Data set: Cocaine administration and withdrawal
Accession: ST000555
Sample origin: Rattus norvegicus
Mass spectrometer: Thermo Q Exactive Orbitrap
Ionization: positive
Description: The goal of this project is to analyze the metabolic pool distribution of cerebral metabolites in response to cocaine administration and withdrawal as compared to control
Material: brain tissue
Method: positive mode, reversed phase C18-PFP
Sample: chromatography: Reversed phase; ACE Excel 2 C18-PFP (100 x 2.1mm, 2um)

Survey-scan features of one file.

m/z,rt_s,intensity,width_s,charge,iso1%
288.3,344,4.4e4,5,-,-
308.3,345,5.6e4,3,1,28
440.2,345,3.5e4,5,-,-
809.5,345,4.4e4,2,-,-
315.1,346,6.8e4,2,-,-
305.4,346,3.5e4,3,-,-
324.2,346,3.4e4,2,-,-
329.2,346,3.0e4,4,-,-
97.1,347,4.4e4,4,-,-
333.1,347,3.1e4,3,-,-
256.8,347,7.5e4,17,-,-
332.1,347,5.7e4,3,-,-
288.6,348,4.8e4,5,-,-
758.7,348,3.5e4,6,-,-
274.3,348,3.2e4,18,-,-
608.4,349,1.5e5,18,-,-
715.7,349,4.9e4,5,-,-
758.4,349,4.4e4,5,-,-
160.3,349,3.9e4,8,-,-
191.2,349,3.5e4,17,-,-
610.3,349,8.3e4,23,-,-
598.6,349,7.6e4,3,-,-
374.2,349,6.6e4,3,-,-
385.1,349,5.6e4,5,1,42
600.6,349,5.6e4,3,-,-
865.6,349,5.4e4,5,-,-
375.1,349,5.0e4,4,-,-
663.4,349,4.5e4,3,-,-
781.5,349,4.2e4,6,-,-
365.3,349,4.1e4,4,1,31
356.2,349,4.1e4,3,-,-
556.4,349,4.0e4,4,-,-
592.4,349,3.7e4,4,-,-
759.7,349,3.6e4,5,-,-
635.4,349,3.6e4,5,-,-
551.4,349,3.5e4,4,-,-
580.8,349,3.1e4,2,-,-
167.1,350,1.3e5,11,-,-
599.6,350,7.2e4,4,-,-
284.4,350,5.6e4,2,-,-
602.4,350,5.3e4,9,-,-
638.5,350,5.2e4,4,-,-
466.4,350,5.1e4,4,-,-
591.4,350,4.9e4,5,-,-
671.6,350,4.8e4,3,1,38
780.5,350,4.7e4,5,-,-
383.3,350,4.6e4,2,-,-
639.6,350,3.6e4,4,-,-
581.7,350,3.5e4,2,-,-
615.6,350,3.2e4,5,1,62
657.4,350,3.1e4,3,1,58
419.4,350,3.1e4,4,-,-
943.5,350,3.1e4,3,-,-
416.9,350,1.3e5,2,-,-
405.6,350,8.3e4,2,-,-
607.5,350,7.0e4,8,-,-
816.8,350,5.1e4,2,1,43
601.6,350,5.1e4,4,-,-
397.2,350,5.0e4,3,-,-
408.3,350,4.1e4,5,-,-
387.0,350,4.0e4,3,-,-
355.3,350,3.7e4,4,-,-
586.3,350,3.7e4,6,-,-
593.6,350,3.6e4,7,-,-
759.4,350,3.4e4,4,1,52
491.2,350,3.3e4,5,-,-
794.4,350,3.0e4,3,-,-
637.6,351,7.1e4,5,-,-
282.9,351,5.8e4,13,-,-
885.0,351,3.7e4,3,-,-
627.2,351,6.8e4,2,1,52
631.5,351,6.1e4,4,-,-
619.5,351,5.9e4,4,1,47
675.4,351,5.3e4,4,-,-
373.1,351,4.2e4,6,-,-
621.4,351,4.1e4,5,-,-
587.4,351,3.9e4,4,-,-
478.8,351,3.2e4,10,1,51
609.4,352,1.1e5,10,-,-
603.4,352,6.8e4,5,-,-
618.6,352,5.9e4,2,-,-
372.2,352,4.9e4,5,-,-
629.3,352,4.7e4,6,1,55
933.7,352,4.3e4,4,-,-
604.4,352,4.3e4,3,-,-
622.3,352,3.8e4,4,-,-
367.4,352,3.6e4,4,-,-
623.2,352,3.2e4,3,-,-
710.3,352,3.2e4,3,-,-
641.5,352,3.1e4,5,-,-
375.5,352,1.3e5,3,-,-
371.1,352,1.2e5,4,-,-
582.2,352,5.4e4,7,-,-
487.4,352,4.9e4,5,1,35
784.5,352,4.7e4,5,1,44
890.3,352,4.5e4,7,-,-
770.7,352,4.5e4,2,-,-
642.3,352,4.1e4,8,-,-
407.5,352,3.3e4,6,-,-
976.7,352,3.3e4,3,1,58
